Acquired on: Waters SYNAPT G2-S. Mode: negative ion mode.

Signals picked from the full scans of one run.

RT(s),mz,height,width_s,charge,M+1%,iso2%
344,552.269,6.8e2,4,-,-,-
344,443.191,4.8e2,12,-,-,-
344,473.108,4.7e2,4,-,-,-
344,425.185,2.0e2,9,-,-,-
344,372.143,1.7e2,7,-,-,-
346,996.460,1.7e3,3,2,83,-
346,135.008,1.5e3,26,-,-,-
346,429.212,9.1e2,4,-,-,-
346,224.047,6.5e2,12,-,-,-
346,225.054,4.5e2,13,-,-,-
346,689.010,4.3e2,5,-,-,-
346,373.150,3.9e2,6,-,-,-
347,363.166,1.0e3,5,-,-,-
347,827.167,8.2e2,11,-,-,-
347,287.185,7.7e2,5,-,-,-
347,359.170,7.4e2,6,-,-,-
347,400.996,4.1e2,9,-,-,-
347,208.052,3.4e2,9,-,-,-
347,462.965,3.4e2,13,-,-,-
347,329.028,2.7e2,16,-,-,-
347,509.016,2.3e2,8,-,-,-
347,517.100,2.1e2,14,-,-,-
348,391.197,9.1e2,4,-,-,-
348,271.155,6.6e2,10,-,-,-
348,381.101,6.4e2,7,-,-,-
348,195.044,4.8e2,14,-,-,-
348,209.061,4.5e2,13,-,-,-
348,452.955,3.6e2,7,-,-,-
348,197.061,2.2e2,7,-,-,-
348,459.222,2.0e2,15,-,-,-
349,1117.085,1.6e3,4,-,-,-
349,432.224,1.2e3,4,-,-,-
349,429.176,6.4e2,3,-,-,-
349,433.209,4.9e2,3,-,-,-
349,417.209,2.7e2,14,-,-,-
349,529.069,2.4e2,7,-,-,-
350,697.335,7.4e2,5,1,47,-
350,291.082,7.0e2,9,-,-,-
350,345.155,3.1e2,17,-,-,-
350,395.027,2.0e2,13,-,-,-
351,441.181,2.1e3,6,1,26,-
351,285.065,2.1e3,5,-,-,-
351,239.069,2.1e3,5,-,-,-
351,447.197,1.7e3,7,-,-,-
351,463.163,1.5e3,6,-,-,-
351,245.140,1.1e3,4,-,-,-
351,287.149,1.0e3,8,-,-,-
351,563.271,9.8e2,6,-,-,-
351,337.027,7.5e2,5,-,-,-
351,358.132,7.1e2,6,-,-,-
351,321.062,6.9e2,5,-,-,-
351,183.102,6.6e2,6,-,-,-
351,469.180,4.9e2,7,-,-,-
351,427.198,3.0e2,13,-,-,-
351,376.143,2.9e2,10,-,-,-
352,283.060,1.9e3,7,-,-,-
352,251.095,1.3e3,10,-,-,-
352,351.017,9.2e2,9,-,-,-
352,477.141,8.6e2,5,-,-,-
352,215.001,4.7e2,8,-,-,-
352,301.037,4.6e2,12,-,-,-
352,218.979,2.8e2,11,-,-,-
352,1036.511,2.7e2,7,-,-,-
352,726.355,2.6e2,5,-,-,-
352,162.023,2.3e2,15,-,-,-
353,1013.502,1.6e3,4,-,-,-
353,503.083,9.5e2,4,-,-,-
353,389.181,7.0e2,6,-,-,-
353,287.107,7.0e2,8,-,-,-
353,227.128,4.7e2,7,-,-,-
353,655.806,2.9e2,9,2,89,-
353,1030.985,2.5e2,6,-,-,-
353,206.045,1.4e2,8,-,-,-
354,445.207,8.0e2,5,-,-,-
354,407.174,7.1e2,4,-,-,-
354,445.243,6.8e2,17,-,-,-
354,268.037,5.7e2,12,-,-,-
354,653.313,5.7e2,5,-,-,-
354,284.150,5.7e2,14,-,-,-
354,362.164,4.9e2,8,-,-,-
354,357.003,4.7e2,6,-,-,-
355,320.150,2.3e3,4,-,-,-
355,269.044,1.5e3,4,-,-,-
355,373.186,8.6e2,8,-,-,-
355,253.144,4.3e2,13,-,-,-
355,621.110,4.0e2,14,-,-,-
355,225.113,3.9e2,8,-,-,-
355,226.016,3.3e2,8,-,-,-
356,211.043,1.9e3,10,-,-,-
356,551.260,1.6e3,4,-,-,-
356,113.024,1.2e3,5,-,-,-
356,291.145,1.0e3,7,-,-,-
356,285.039,4.2e2,10,-,-,-
356,337.020,3.9e2,4,-,-,-
356,529.064,3.6e2,12,-,-,-
356,255.067,3.3e2,10,-,-,-
358,654.299,2.2e3,4,2,63,-
358,267.123,1.1e3,4,-,-,-
358,240.124,7.8e2,4,-,-,-
358,155.107,6.4e2,4,-,-,-
358,481.163,5.5e2,3,-,-,-
358,299.055,5.2e2,6,-,-,-
358,345.227,3.5e2,8,-,-,-
358,425.183,3.4e2,13,-,-,-
358,191.019,1.9e2,13,-,-,-
359,589.113,1.4e3,4,-,-,-
359,669.806,1.1e3,3,-,-,-
359,957.471,1.0e3,7,-,-,-
359,403.161,9.9e2,3,-,-,-
359,478.229,8.9e2,4,-,-,-
359,336.025,7.4e2,10,-,-,-
359,646.302,7.3e2,7,-,-,-
359,229.144,6.4e2,7,-,-,-
359,1106.532,5.3e2,5,-,-,-
359,705.331,4.8e2,7,-,-,-
359,508.221,4.2e2,4,-,-,-
359,193.035,3.8e2,8,-,-,-
359,221.116,3.6e2,7,-,-,-
359,361.186,2.6e2,4,-,-,-
360,404.174,1.2e3,5,-,-,-
360,455.190,7.8e2,4,-,-,-
360,413.181,7.3e2,5,-,-,-
360,525.038,5.0e2,6,-,-,-
360,271.156,4.1e2,5,-,-,-
360,297.133,3.5e2,8,-,-,-
360,362.145,2.3e2,5,-,-,-
361,268.155,1.1e3,4,-,-,-
361,557.133,1.1e3,13,1,38,-
361,343.212,8.6e2,16,-,-,-
361,219.137,8.6e2,5,-,-,-
361,200.129,7.9e2,8,-,-,-
361,232.995,4.7e2,6,-,-,-
361,409.187,4.6e2,5,-,-,-
361,270.171,4.3e2,4,-,-,-
361,187.097,4.1e2,18,-,-,-
361,1135.556,3.9e2,9,-,-,-
361,637.141,3.6e2,23,-,-,-
361,1133.550,1.4e2,7,-,-,-
362,431.228,9.9e2,3,-,-,-
362,432.223,6.5e2,7,-,-,-
362,429.213,6.5e2,17,-,-,-
362,607.131,4.7e2,12,-,-,-
362,199.096,4.3e2,4,-,-,-
362,229.017,3.9e2,5,-,-,-
363,797.156,9.7e2,9,-,-,-
363,457.207,6.5e2,7,-,-,-
364,906.462,6.2e2,6,-,-,-
365,434.968,1.9e3,3,-,-,-
365,434.746,1.0e3,5,-,-,-
366,438.952,2.3e3,4,3,57,-
366,439.134,1.8e3,7,-,-,-
366,439.110,1.3e3,9,-,-,-
366,438.616,1.3e3,6,2,77,-
366,439.206,1.3e3,8,-,-,-
366,438.784,1.1e3,8,3,96,-
366,689.817,9.1e2,7,-,-,-
366,690.167,9.0e2,7,2,77,-
366,689.859,8.5e2,5,3,149,-
366,690.372,8.3e2,5,-,-,-
366,909.104,8.0e2,9,1,62,-
366,910.127,7.6e2,6,-,-,-
366,439.299,7.5e2,7,-,-,-
366,909.674,6.8e2,6,-,-,-
366,909.710,6.8e2,10,-,-,-
366,437.533,6.8e2,7,-,-,-
366,684.312,6.4e2,7,-,-,-
366,437.769,6.3e2,9,-,-,-
367,438.849,2.0e3,6,-,-,-
367,439.045,1.6e3,6,-,-,-
367,439.005,1.6e3,6,3,40,-
367,438.054,1.6e3,9,3,52,-
367,438.928,1.6e3,8,-,-,-
367,437.885,1.5e3,6,2,57,-
367,438.980,1.4e3,7,3,69,-
367,689.947,1.2e3,5,3,75,-
367,909.310,1.2e3,7,-,-,-
367,690.343,1.1e3,5,-,-,-
367,438.568,1.1e3,8,3,121,-
367,438.663,1.1e3,8,-,-,-
367,438.886,1.1e3,5,-,-,-
367,689.892,1.1e3,6,2,68,-
367,909.348,9.6e2,6,-,-,-
367,909.035,9.3e2,5,2,94,-
367,437.695,9.0e2,8,2,86,-
367,690.000,8.8e2,8,-,-,-
367,437.759,8.8e2,6,-,-,-
367,438.698,8.4e2,7,-,-,-
367,909.275,7.9e2,7,-,-,-
367,437.715,7.6e2,8,-,-,-
367,908.890,7.5e2,5,-,-,-
367,438.556,6.5e2,5,-,-,-
367,438.654,6.5e2,11,-,-,-
367,688.994,6.4e2,7,3,87,-
367,908.819,6.1e2,6,2,113,-
367,688.596,5.6e2,6,-,-,-
367,908.712,5.0e2,5,-,-,-
368,438.991,1.7e3,10,2,36,-
368,439.151,1.4e3,8,-,-,-
368,437.749,1.3e3,6,3,85,-
368,437.962,1.2e3,6,3,68,-
368,439.196,1.2e3,7,-,-,-
368,437.982,1.2e3,11,-,-,-
368,438.765,1.2e3,8,-,-,-
368,690.070,1.2e3,5,2,50,-
368,688.712,1.2e3,4,-,-,-
368,689.983,1.1e3,7,2,57,-
368,439.166,1.1e3,8,-,-,-
368,438.514,1.0e3,7,-,-,-
368,437.913,1.0e3,8,-,-,-
368,438.590,9.2e2,7,-,-,-
368,688.841,8.6e2,7,-,-,-
368,437.827,8.4e2,9,-,-,-
368,690.457,8.0e2,6,-,-,-
368,688.895,7.7e2,5,-,-,-
368,688.780,7.6e2,6,-,-,-
368,689.036,7.4e2,9,-,-,-
368,438.345,7.4e2,5,-,-,-
368,688.736,7.4e2,6,3,115,-
368,690.513,6.9e2,5,-,-,-
368,909.079,6.1e2,8,3,106,-
368,690.259,5.8e2,8,-,-,-
368,688.752,5.4e2,5,-,-,-
368,437.587,5.2e2,7,-,-,-
368,909.882,5.1e2,10,3,168,-
368,689.745,4.7e2,7,-,-,-
370,437.898,1.6e3,9,-,-,-
370,909.564,1.4e3,7,-,-,-
370,437.859,1.4e3,8,3,88,-
370,439.331,1.4e3,10,-,-,-
370,439.026,1.4e3,7,-,-,-
370,909.445,1.2e3,5,3,90,-
370,909.921,1.1e3,6,-,-,-
370,437.876,1.0e3,8,-,-,-
370,909.519,1.0e3,6,-,-,-
370,438.137,9.9e2,6,2,78,-
370,909.248,9.8e2,7,2,113,-
370,689.871,9.4e2,5,3,115,-
370,689.688,8.8e2,6,3,177,-
370,690.739,8.1e2,4,-,-,-
370,909.629,6.7e2,8,-,-,-
370,909.655,6.0e2,5,3,154,-
370,437.668,5.7e2,7,-,-,-
370,690.699,5.7e2,5,-,-,-
370,688.876,5.5e2,6,-,-,-
371,438.871,1.8e3,5,-,-,-
371,438.027,1.7e3,7,2,54,-
371,439.248,1.5e3,7,-,-,-
371,439.178,1.3e3,7,-,-,-
371,439.127,1.3e3,8,3,64,-
371,438.962,1.3e3,7,2,66,-
371,437.999,9.6e2,8,-,-,-
371,439.399,9.5e2,7,-,-,-
371,909.369,9.1e2,7,-,-,-
371,438.602,8.6e2,8,3,104,-
371,688.811,4.7e2,8,3,91,-
372,431.228,2.4e3,6,-,-,-
372,675.306,2.2e3,7,2,86,-
372,690.313,1.6e3,11,-,-,-
373,375.201,1.8e3,4,-,-,-
373,213.113,1.7e3,5,-,-,-
373,201.113,1.3e3,4,-,-,-
373,667.308,6.9e2,7,-,-,-
373,450.275,3.8e2,10,-,-,-
375,253.050,1.5e3,11,-,-,-
375,401.181,1.3e3,6,-,-,-
375,450.504,4.5e2,7,-,-,-
376,255.160,2.4e3,7,-,-,-
376,271.062,1.6e3,3,-,-,-
376,349.002,1.6e3,12,-,-,-
376,617.282,1.2e3,7,-,-,-
376,348.148,1.2e3,5,-,-,-
376,217.017,1.1e3,12,-,-,-
376,413.181,5.8e2,12,-,-,-
377,344.153,3.8e2,4,-,-,-
377,489.271,3.5e2,7,-,-,-
378,175.024,2.0e3,8,-,-,-
378,271.155,1.9e3,4,-,-,-
378,385.187,8.9e2,5,-,-,-
378,411.166,6.2e2,7,-,-,-
378,389.180,4.2e2,15,-,-,-
379,200.129,2.4e3,3,-,-,-
379,214.145,2.2e3,6,-,-,-
379,461.108,1.7e3,7,-,-,-
379,229.144,5.3e2,13,-,-,-
379,251.095,4.5e2,11,-,-,-
379,450.308,4.0e2,9,-,-,-
381,957.507,2.4e3,3,-,-,-
381,1003.511,1.8e3,3,-,-,-
381,282.135,1.5e3,6,-,-,-
381,350.005,3.8e2,5,-,-,-
382,551.120,1.3e3,4,-,-,-
382,557.133,1.0e3,13,-,-,-
382,155.107,7.9e2,3,-,-,-
382,399.203,5.7e2,6,-,-,-
382,346.132,3.8e2,20,-,-,-
382,481.215,2.6e2,4,-,-,-
383,304.122,2.2e3,5,-,-,-
383,267.124,6.4e2,3,-,-,-
384,437.180,1.9e3,4,-,-,-
384,429.176,8.4e2,9,-,-,-
384,491.287,7.0e2,7,-,-,-
384,527.049,3.7e2,25,-,-,-
384,317.143,3.7e2,9,-,-,-
385,711.318,1.0e3,6,-,-,-
385,249.116,7.6e2,6,-,-,-
385,199.133,5.9e2,5,-,-,-
385,367.177,4.6e2,12,-,-,-
385,341.125,3.8e2,11,-,-,-
386,356.153,7.4e2,7,-,-,-
386,431.228,6.7e2,5,-,-,-
386,514.287,6.5e2,5,-,-,-
386,631.278,5.7e2,6,-,-,-
386,181.123,4.6e2,16,-,-,-
387,283.062,1.5e3,6,-,-,-
387,513.276,1.4e3,8,-,-,-
387,364.180,9.6e2,6,-,-,-
387,257.082,8.4e2,8,-,-,-
387,896.002,6.3e2,8,2,118,-
387,383.169,5.9e2,17,-,-,-
387,163.040,4.5e2,7,-,-,-
387,367.050,3.8e2,4,-,-,-
387,433.241,2.7e2,10,-,-,-
388,413.218,1.9e3,4,-,-,-
388,349.166,5.5e2,13,-,-,-
388,389.218,4.4e2,9,-,-,-
388,359.161,3.9e2,8,-,-,-
388,543.044,2.1e2,21,-,-,-
389,222.113,2.1e3,3,-,-,-
389,362.161,5.2e2,17,-,-,-
389,246.117,4.6e2,3,-,-,-
389,121.029,4.5e2,15,-,-,-
390,241.087,1.3e3,12,-,-,-
390,1004.532,8.8e2,5,-,-,-
390,393.066,7.0e2,7,-,-,-
390,379.175,5.2e2,11,-,-,-
390,343.214,5.0e2,22,-,-,-
390,313.166,4.2e2,13,-,-,-
390,371.206,3.9e2,6,-,-,-
390,367.213,3.5e2,34,-,-,-
390,362.165,3.2e2,8,-,-,-
390,391.198,2.4e2,10,-,-,-
391,253.144,1.9e3,3,-,-,-
391,427.197,1.3e3,5,1,23,-
391,201.113,1.1e3,8,-,-,-
391,419.228,9.9e2,6,-,-,-
391,385.186,8.3e2,5,-,-,-
391,389.031,6.5e2,14,-,-,-
391,404.997,6.4e2,10,-,-,-
391,295.154,6.1e2,5,-,-,-
391,440.994,4.5e2,8,-,-,-
391,495.222,4.4e2,7,-,-,-
391,388.183,2.4e2,10,-,-,-
391,119.050,2.4e2,13,-,-,-
393,345.149,1.8e3,7,-,-,-
393,467.192,1.6e3,3,-,-,-
393,358.132,9.3e2,7,-,-,-
393,665.078,8.2e2,5,-,-,-
393,299.055,7.4e2,6,-,-,-
393,359.000,6.9e2,7,-,-,-
393,274.113,3.4e2,6,-,-,-
393,417.213,3.1e2,6,-,-,-
393,276.127,2.7e2,6,-,-,-
393,318.138,1.6e2,9,-,-,-
394,377.070,2.0e3,7,1,23,-
394,135.045,3.9e2,17,-,-,-
394,249.083,2.7e2,8,-,-,-
394,469.167,2.2e2,9,-,-,-
394,378.157,2.0e2,9,-,-,-
395,499.179,5.4e2,13,-,-,-
395,379.013,3.7e2,15,-,-,-
395,146.961,1.6e2,7,-,-,-
396,413.218,1.8e3,6,1,25,-
396,201.022,1.2e3,13,-,-,-
396,193.035,7.0e2,9,-,-,-
396,455.192,6.1e2,6,-,-,-
396,162.023,5.8e2,7,-,-,-
396,403.198,4.9e2,12,-,-,-
396,346.156,3.3e2,7,-,-,-
396,297.114,2.0e2,7,-,-,-
396,341.157,1.6e2,7,-,-,-
397,263.005,2.3e3,9,1,12,-
397,225.112,1.2e3,6,-,-,-
397,269.139,9.2e2,10,-,-,-
397,249.112,6.6e2,6,-,-,-
397,268.155,5.1e2,7,-,-,-
397,364.996,4.1e2,10,-,-,-
397,314.198,2.8e2,8,-,-,-
397,316.120,2.8e2,11,-,-,-
398,395.207,5.8e2,8,-,-,-
398,257.176,5.7e2,6,-,-,-
398,266.139,5.3e2,9,-,-,-
398,165.092,4.0e2,7,-,-,-
398,283.191,3.2e2,8,-,-,-
398,203.082,2.9e2,20,-,-,-
398,251.130,2.7e2,15,-,-,-
398,381.031,2.7e2,6,-,-,-
398,547.017,2.4e2,8,-,-,-
398,285.170,2.1e2,8,-,-,-
399,270.171,2.1e3,4,-,-,-
399,345.228,1.2e3,3,-,-,-
